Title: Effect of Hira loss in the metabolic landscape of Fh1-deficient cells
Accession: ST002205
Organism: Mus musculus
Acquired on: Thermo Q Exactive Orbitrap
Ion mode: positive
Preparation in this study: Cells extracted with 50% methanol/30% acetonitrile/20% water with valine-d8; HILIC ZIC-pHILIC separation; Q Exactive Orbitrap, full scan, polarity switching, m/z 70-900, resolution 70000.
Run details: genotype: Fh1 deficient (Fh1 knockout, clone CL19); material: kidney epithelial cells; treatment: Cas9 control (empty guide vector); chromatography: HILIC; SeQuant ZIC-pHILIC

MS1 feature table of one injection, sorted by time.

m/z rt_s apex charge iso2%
169.097 622 3.0e5 - -
361.171 622 2.8e5 - -
194.117 623 1.9e6 - -
233.059 623 8.4e5 - -
501.167 623 4.0e5 - -
616.176 623 3.5e5 - -
312.158 623 2.7e5 - -
139.017 623 2.4e5 - -
179.048 624 2.0e6 - -
198.052 624 1.0e6 - -
523.147 624 9.0e5 - -
136.021 624 6.4e5 - -
439.210 624 4.3e5 - -
730.265 624 3.8e5 - -
245.058 624 3.3e5 - -
242.059 624 3.2e5 - -
449.132 624 2.8e5 - -
162.043 624 2.7e5 - -
220.182 624 2.5e5 - -
76.020 624 2.2e5 - -
77.021 625 1.6e6 - -
76.021 625 5.5e5 - -
320.036 625 4.9e5 - -
238.044 625 3.9e5 - -
366.143 625 3.1e5 - -
587.749 625 2.6e5 - -
136.062 626 8.2e5 - -
195.088 626 7.7e5 - -
542.067 626 6.8e5 - -
380.173 626 5.1e5 - -
185.092 626 3.6e5 - -
684.201 626 3.6e5 - -
131.053 628 2.1e6 - -
615.174 628 1.5e6 - -
74.060 628 8.2e5 - -
333.176 628 7.5e5 - -
215.102 628 6.0e5 - -
329.193 628 4.8e5 - -
346.046 628 4.2e5 - -
73.790 628 4.2e5 - -
428.036 628 3.9e5 - -
212.013 628 3.7e5 - -
336.147 628 3.7e5 - -
162.022 628 3.1e5 - -
421.199 628 3.1e5 - -
172.079 628 3.0e5 - -
161.128 628 2.9e5 - -
212.121 628 2.7e5 - -
384.220 629 4.5e5 - -
288.144 629 4.1e5 - -
473.119 629 4.1e5 - -
92.071 629 3.8e5 - -
271.151 629 3.5e5 - -
131.034 629 3.1e5 - -
212.074 630 7.9e5 - -
637.156 630 4.2e5 - -
530.269 630 3.7e5 - -
280.121 630 3.7e5 - -
297.159 630 3.6e5 - -
149.057 631 7.9e5 - -
148.055 631 7.4e5 - -
401.247 631 6.8e5 - -
98.983 631 5.5e5 - -
610.183 631 5.0e5 - -
422.183 631 4.7e5 - -
578.273 631 4.7e5 - -
175.071 631 4.4e5 - -
438.178 631 3.5e5 - -
124.059 631 2.7e5 - -
285.184 631 2.6e5 - -
212.081 632 1.6e6 - -
246.156 632 6.7e5 - -
212.061 632 4.8e5 - -
391.182 632 4.7e5 - -
231.124 632 4.6e5 - -
109.076 632 4.0e5 - -
198.123 632 4.0e5 - -
164.092 632 3.7e5 - -
199.144 632 3.6e5 - -
99.055 632 3.2e5 - -
289.139 632 2.9e5 - -
190.957 632 2.8e5 - -
132.065 632 2.6e5 - -
276.166 633 4.5e5 - -
383.204 633 3.1e5 - -
506.205 633 2.6e5 - -
309.129 633 2.6e5 - -
538.162 633 2.5e5 - -
469.704 633 2.3e5 - -
391.193 634 3.6e5 - -
102.091 634 3.1e5 - -
212.015 634 2.8e5 - -
172.060 634 2.4e5 - -
387.190 636 1.3e6 1 -
212.111 636 8.5e5 - -
157.097 636 7.0e5 - -
116.071 636 5.2e5 - -
126.055 636 5.0e5 - -
146.081 636 4.1e5 - -
166.086 636 3.8e5 - -
224.185 636 3.4e5 - -
232.117 636 3.3e5 - -
212.176 636 3.1e5 - -
154.086 636 2.7e5 - -
490.176 636 2.6e5 - -
200.103 636 2.5e5 - -
155.081 636 2.4e5 - -
185.116 636 2.4e5 - -
196.080 637 4.8e5 - -
394.188 637 3.6e5 - -
145.097 637 2.9e5 - -
246.133 637 2.8e5 - -
255.058 637 2.3e5 - -
265.165 637 2.1e5 - -
183.101 637 2.0e5 - -
218.149 638 5.3e5 - -
195.122 638 3.6e5 - -
336.180 638 3.0e5 - -
243.137 638 2.8e5 - -
149.071 638 2.8e5 - -
175.108 638 2.7e5 - -
115.087 638 2.6e5 - -
137.115 638 2.3e5 - -
237.169 638 2.2e5 - -
249.108 639 1.1e6 - -
84.044 639 1.0e6 - -
98.983 639 6.0e5 - -
298.096 639 5.9e5 - -
459.247 639 4.7e5 - -
228.123 639 4.1e5 - -
141.066 639 3.5e5 - -
226.107 639 3.4e5 - -
505.221 639 3.3e5 - -
262.143 639 2.5e5 - -
331.201 639 2.5e5 - -
466.146 639 2.4e5 - -
372.065 639 2.3e5 - -
275.258 639 2.2e5 - -
191.128 639 2.1e5 - -
352.054 639 2.1e5 - -
382.200 640 1.7e6 - -
146.980 640 1.7e6 - -
113.071 640 1.2e6 - -
190.107 640 1.1e6 - -
74.060 640 1.1e6 - -
111.117 640 8.6e5 - -
248.160 640 7.8e5 - -
82.053 640 6.4e5 - -
178.122 640 5.4e5 - -
130.086 640 5.2e5 - -
304.113 640 5.0e5 - -
125.107 640 5.0e5 - -
142.086 640 4.8e5 - -
96.064 640 4.2e5 - -
100.076 640 4.1e5 - -
486.280 640 3.9e5 - -
125.090 640 3.8e5 - -
177.054 640 3.4e5 - -
176.092 640 3.2e5 - -
212.014 640 3.1e5 - -
149.117 640 3.0e5 - -
138.066 640 2.9e5 - -
299.161 640 2.8e5 - -
91.054 640 2.6e5 - -
156.102 640 2.6e5 - -
122.096 640 2.6e5 - -
80.049 640 2.5e5 - -
158.165 640 2.5e5 - -
103.086 640 2.4e5 - -
199.180 640 2.3e5 - -
229.118 640 2.3e5 - -
102.068 640 2.3e5 - -
227.139 640 2.2e5 - -
117.091 640 2.1e5 - -
218.102 641 3.8e5 - -
363.187 641 3.6e5 - -
414.259 641 3.4e5 - -
235.154 641 2.9e5 - -
200.173 641 2.9e5 - -
142.097 641 2.6e5 - -
106.086 641 2.6e5 - -
190.050 641 2.1e5 - -
263.087 643 1.6e6 - -
469.070 643 5.7e5 - -
346.031 643 5.4e5 - -
405.199 643 4.3e5 - -
496.156 643 3.5e5 - -
198.112 643 3.4e5 - -
286.201 643 3.1e5 - -
326.160 643 2.8e5 - -
169.097 643 2.8e5 - -
361.153 643 2.8e5 - -
381.079 643 2.4e5 - -
180.086 643 2.3e5 - -
446.167 643 2.3e5 - -
202.180 643 2.1e5 - -
114.055 643 2.1e5 - -
365.105 644 1.9e6 1 -
576.192 644 1.2e6 1 -
306.129 644 1.2e6 - -
